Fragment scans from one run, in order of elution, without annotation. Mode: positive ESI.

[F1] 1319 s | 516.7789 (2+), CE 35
10–30 %	214.1270	299.2002	324.0690	462.2811
30–70 %	355.4542	499.0717	540.2636
> 70 %	354.2418

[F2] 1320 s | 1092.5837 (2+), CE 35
≤ 10 %	414.3672	1074.4463
> 70 %	1032.4695

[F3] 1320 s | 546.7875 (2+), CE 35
10–30 %	173.2358	458.6868	515.3731
30–70 %	240.4540	259.2454	349.2802	395.2322	413.3475	471.3565	481.3984	488.2151	510.5914	529.4395
> 70 %	255.3341	273.2144	434.8262	435.5026	528.4254

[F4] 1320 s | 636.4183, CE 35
≤ 10 %	435.2039	547.2070	618.4319
> 70 %	576.3871

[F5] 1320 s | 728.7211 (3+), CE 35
> 70 %	701.3451

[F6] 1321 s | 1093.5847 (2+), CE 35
≤ 10 %	1075.6119
10–30 %	1032.5828
> 70 %	1033.4707

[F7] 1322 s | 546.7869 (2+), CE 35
≤ 10 %	204.3304	226.1150	235.3673	253.2835	268.8755	281.1567	373.3166	385.4515	413.3028	419.6369	456.5794
10–30 %	396.7505	466.1193	528.3582	529.4575
30–70 %	273.1043	435.3255
> 70 %	255.2527

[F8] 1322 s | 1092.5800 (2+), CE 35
≤ 10 %	1014.4463	1074.4132
> 70 %	1032.4587

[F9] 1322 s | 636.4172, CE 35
≤ 10 %	435.3260	547.3218	618.4738
> 70 %	576.3571

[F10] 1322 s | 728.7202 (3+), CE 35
30–70 %	674.4972
> 70 %	1848.5602

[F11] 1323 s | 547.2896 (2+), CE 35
≤ 10 %	161.1562	173.2490	215.3342	253.1875	349.4529	367.3515	385.4001	399.0471	414.6641	466.3757	480.4765	657.2753
30–70 %	273.3030
> 70 %	255.2935	435.2386

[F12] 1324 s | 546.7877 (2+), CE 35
≤ 10 %	293.4683	361.8886	398.3093	456.5269	504.3834	529.3574
10–30 %	173.4677	272.1633	273.3683	380.9491	397.3631	414.5258	479.8061	480.5953	528.2997
30–70 %	255.2543	579.3953
> 70 %	435.1445

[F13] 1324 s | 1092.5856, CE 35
≤ 10 %	1003.1542	1074.4417
> 70 %	1032.5388

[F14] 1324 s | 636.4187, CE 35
≤ 10 %	435.1775	618.4988
10–30 %	547.3676
> 70 %	576.4394

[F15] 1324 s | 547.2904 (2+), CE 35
≤ 10 %	161.2373	188.2607	189.3145	194.9518	201.4250	237.2916	261.3745	354.5272	424.9549	511.4153	578.3657	579.6995
10–30 %	227.2127	480.9092	529.3897
30–70 %	273.1553
> 70 %	255.3133	435.3323

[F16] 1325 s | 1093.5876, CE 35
≤ 10 %	1074.5964	1075.5941
10–30 %	1032.6250
> 70 %	1033.4933

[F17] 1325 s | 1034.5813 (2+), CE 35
≤ 10 %	398.4038	416.4631	578.4649	902.5885	1017.5706
> 70 %	1016.5084

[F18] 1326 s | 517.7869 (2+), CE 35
10–30 %	172.8462	273.2775	355.2322
30–70 %	356.5121
> 70 %	503.4782

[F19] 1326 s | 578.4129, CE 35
≤ 10 %	561.3973
10–30 %	255.3129
> 70 %	560.3976

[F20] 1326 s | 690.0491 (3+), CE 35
10–30 %	441.0354	561.6799
30–70 %	530.7172
> 70 %	558.8428	629.6060	630.4529

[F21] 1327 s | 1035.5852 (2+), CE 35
≤ 10 %	398.3869	399.4917	416.3654	417.4362	579.5123	903.5157	1018.5466
10–30 %	1016.6708
> 70 %	1017.5061

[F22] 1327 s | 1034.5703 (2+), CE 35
≤ 10 %	398.3632	416.4131	578.4668	902.5067	1017.6027
> 70 %	1016.4932

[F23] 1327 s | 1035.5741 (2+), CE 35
≤ 10 %	399.4105	416.4135	417.3593	579.4435	903.5983
10–30 %	1016.7168
> 70 %	1017.5647

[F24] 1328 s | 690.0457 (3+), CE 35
10–30 %	378.4238
30–70 %	629.5565
> 70 %	630.5649

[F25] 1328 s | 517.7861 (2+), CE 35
30–70 %	356.1837
> 70 %	503.6547

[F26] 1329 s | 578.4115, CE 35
≤ 10 %	561.4984
10–30 %	255.2192
> 70 %	560.4171

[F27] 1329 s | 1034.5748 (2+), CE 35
≤ 10 %	398.4389	416.4231	578.5209	902.5880	1017.4515
> 70 %	1016.5229

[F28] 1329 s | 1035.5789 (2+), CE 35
≤ 10 %	398.3931	399.5381	416.3941	417.3882	579.4498	903.5913
10–30 %	1016.6648
> 70 %	1017.5321

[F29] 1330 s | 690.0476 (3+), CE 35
10–30 %	428.5714
30–70 %	631.2634
> 70 %	629.6003

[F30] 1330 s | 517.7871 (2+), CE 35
30–70 %	161.1707	365.3960
> 70 %	354.9766	503.5679

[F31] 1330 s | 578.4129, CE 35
≤ 10 %	561.4417
10–30 %	255.1704
> 70 %	560.4522

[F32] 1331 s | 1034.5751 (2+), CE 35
≤ 10 %	398.4434	416.5193	578.5056	902.5356	1017.4675
> 70 %	1016.5138

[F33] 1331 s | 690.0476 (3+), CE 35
10–30 %	558.8895	620.4398
30–70 %	562.4665
> 70 %	630.5032

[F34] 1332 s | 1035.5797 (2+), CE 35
≤ 10 %	416.3982	417.4382	579.5248	903.5297	1018.4634
> 70 %	1017.4587

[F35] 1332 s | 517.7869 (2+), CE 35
≤ 10 %	255.2318	273.4534	457.5908
10–30 %	198.9695	251.6069	499.4854
30–70 %	356.2191
> 70 %	338.5905

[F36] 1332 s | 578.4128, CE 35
≤ 10 %	561.4229
10–30 %	255.1967
> 70 %	560.4418

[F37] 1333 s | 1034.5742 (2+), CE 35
≤ 10 %	398.4410	416.3912	578.4283	902.4760	1017.4946
> 70 %	1016.5354

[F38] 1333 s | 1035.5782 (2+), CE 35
≤ 10 %	398.3694	416.3947	417.3819	579.4451	903.5873	1018.4211
> 70 %	1017.4114

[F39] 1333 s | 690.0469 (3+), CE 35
30–70 %	588.5731	590.6273	629.5317
> 70 %	558.7396

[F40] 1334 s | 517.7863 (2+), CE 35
10–30 %	276.9150	355.2827	356.2666
30–70 %	398.1004	492.0330
> 70 %	486.4349

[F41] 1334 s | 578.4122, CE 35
≤ 10 %	273.2357	561.4496
10–30 %	255.2256
> 70 %	560.4111

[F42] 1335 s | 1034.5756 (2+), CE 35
≤ 10 %	398.5019	416.4149	578.4567	872.4385	902.5492	1017.5215
> 70 %	1016.4924

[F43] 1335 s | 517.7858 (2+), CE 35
10–30 %	173.1624	458.6916	463.5361	503.0478
30–70 %	151.2001	255.0630	337.6478	356.1878	356.9760	429.2491	501.3939
> 70 %	313.3488	502.4362

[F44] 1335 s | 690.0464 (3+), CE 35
30–70 %	271.4307	402.5007	590.6428
> 70 %	672.2162

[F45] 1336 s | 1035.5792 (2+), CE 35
≤ 10 %	398.3883	416.3847	417.4196	578.4189	579.3942	903.5225	1018.4620
> 70 %	1017.4349

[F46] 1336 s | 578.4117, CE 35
≤ 10 %	273.2833	561.4542
10–30 %	255.2707
> 70 %	560.4512

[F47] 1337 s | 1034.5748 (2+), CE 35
≤ 10 %	398.4792	416.4807	578.5265	872.5502	902.4824	1017.5663
> 70 %	1016.4785

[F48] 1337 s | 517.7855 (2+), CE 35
10–30 %	342.1586
30–70 %	255.1533	337.0429	341.3820	355.3920	445.2186
> 70 %	283.2443	345.0124	356.6608	471.0579	499.2330	503.4263

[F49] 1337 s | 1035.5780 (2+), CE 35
≤ 10 %	398.3969	399.3911	416.4308	417.5111	578.4176	579.4824	873.4066	903.4984	1018.6080
10–30 %	1016.8486
> 70 %	1017.5479

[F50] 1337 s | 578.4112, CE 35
≤ 10 %	561.4462
10–30 %	255.2249
> 70 %	560.3860

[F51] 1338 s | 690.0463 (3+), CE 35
≤ 10 %	448.4252
10–30 %	352.1661	396.2123	590.6115
> 70 %	558.4106

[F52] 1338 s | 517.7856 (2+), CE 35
≤ 10 %	355.3640	411.2858	471.3979
10–30 %	171.3760	177.4215	282.1951	319.2111	338.2587	356.1749	500.7258	502.2446
30–70 %	163.0345
> 70 %	499.3537	503.4100

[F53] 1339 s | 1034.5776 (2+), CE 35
≤ 10 %	398.2777	416.4120	578.5082	872.5353	902.4982	1017.4321
> 70 %	1016.4990

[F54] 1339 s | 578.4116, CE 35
≤ 10 %	561.3926
10–30 %	255.1447
> 70 %	560.3641

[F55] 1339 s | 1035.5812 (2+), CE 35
≤ 10 %	399.5030	416.3421	417.3793	578.3416	579.3577	903.5800
> 70 %	1017.4814

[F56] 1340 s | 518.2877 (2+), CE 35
10–30 %	273.1475	337.4632	356.5263	425.9191	502.3220
30–70 %	458.7444	503.4244
> 70 %	355.9152	457.3987	535.8566

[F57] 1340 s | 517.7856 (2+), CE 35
10–30 %	187.3087
30–70 %	227.2977	255.0986	384.4354	458.2650	499.3358	500.3953	502.3655
> 70 %	267.6407	292.0870	341.1093	356.1170	440.8895

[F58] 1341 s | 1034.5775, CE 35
≤ 10 %	398.3734	560.5007	578.4955	872.5710	902.5352	1017.5327
> 70 %	1016.4470

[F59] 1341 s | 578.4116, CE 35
≤ 10 %	561.3752
> 70 %	560.3746

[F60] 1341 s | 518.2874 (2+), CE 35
10–30 %	163.1709	357.6748	385.2484	412.2913	458.1741	461.1392	486.2672	489.3218	504.4781
30–70 %	355.4486	430.2504	503.3708
> 70 %	356.3098	500.3222

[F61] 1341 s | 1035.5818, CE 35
≤ 10 %	416.3906	417.3768	578.3685	579.4089	903.5404	1018.4100
> 70 %	1017.5061

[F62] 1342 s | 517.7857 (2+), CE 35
≤ 10 %	292.8342	338.0779	364.0228	422.4343	431.2352	461.6892	470.4090	488.2330
10–30 %	249.3187	255.4693	389.1356	436.9396	455.3930
30–70 %	355.2136	436.1458	453.0514
> 70 %	356.4965	499.0886

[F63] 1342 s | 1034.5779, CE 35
≤ 10 %	398.4753	416.3711	560.3833	578.4909	902.5980	1017.4692
> 70 %	1016.5186

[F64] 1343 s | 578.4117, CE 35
≤ 10 %	561.4808
> 70 %	560.4321

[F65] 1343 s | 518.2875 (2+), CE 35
≤ 10 %	251.1377	299.7081	443.7117	448.2513	503.4184
10–30 %	356.4200	358.2720	383.5253	453.2020	458.0199	458.7872	474.3168	494.9543	500.0555	536.8156	658.0842
30–70 %	412.1566
> 70 %	430.4099

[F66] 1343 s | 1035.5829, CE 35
≤ 10 %	399.4468	416.3568	417.4179	578.5222	579.4427	903.5166
> 70 %	1017.5121

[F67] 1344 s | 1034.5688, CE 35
≤ 10 %	398.4579	416.4607	578.4621	872.4542	902.5117	1017.5469
> 70 %	1016.4888

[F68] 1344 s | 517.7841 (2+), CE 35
10–30 %	148.3331	159.0835	276.4634	325.2517	333.4750	345.4383	383.2689	386.2939	482.6573	490.2414	769.3739
30–70 %	355.3497	457.0693	500.2836
> 70 %	356.2704	430.3287	458.4471	499.3289

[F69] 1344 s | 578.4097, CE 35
≤ 10 %	561.4379
10–30 %	255.2223
> 70 %	560.4072

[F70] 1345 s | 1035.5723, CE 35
≤ 10 %	399.4542	416.3210	417.4377	578.3613	579.3236	873.5642	903.6827
> 70 %	1017.5078

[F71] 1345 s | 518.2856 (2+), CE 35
≤ 10 %	187.0925	325.0513	399.3546	443.2180	492.3830
10–30 %	353.2399	429.2354	444.4404	455.5228	458.3135	472.1315	482.4099	489.9991	500.2565	503.2963	504.6743
> 70 %	358.3289	430.5519

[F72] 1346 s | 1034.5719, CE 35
≤ 10 %	398.4519	416.4738	578.4993	872.4196	902.5756	1017.5457
> 70 %	1016.5039

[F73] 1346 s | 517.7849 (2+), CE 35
≤ 10 %	208.9669	269.0899	486.4166	490.3691
10–30 %	181.3944	201.1454	300.2600	310.0563	356.2109	412.3973	429.1376	444.3251	458.5350	471.5477	502.6290
30–70 %	355.2178	457.3268
> 70 %	498.8409

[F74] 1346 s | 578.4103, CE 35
≤ 10 %	561.4554
10–30 %	255.1999
> 70 %	560.3957

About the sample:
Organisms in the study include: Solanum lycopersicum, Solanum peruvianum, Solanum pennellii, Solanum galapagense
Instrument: LTQ-FT (Thermo Fisher Scientific)
Run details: cultivar: LA0716; organism: Solanum pennellii; tissue: fruit
Data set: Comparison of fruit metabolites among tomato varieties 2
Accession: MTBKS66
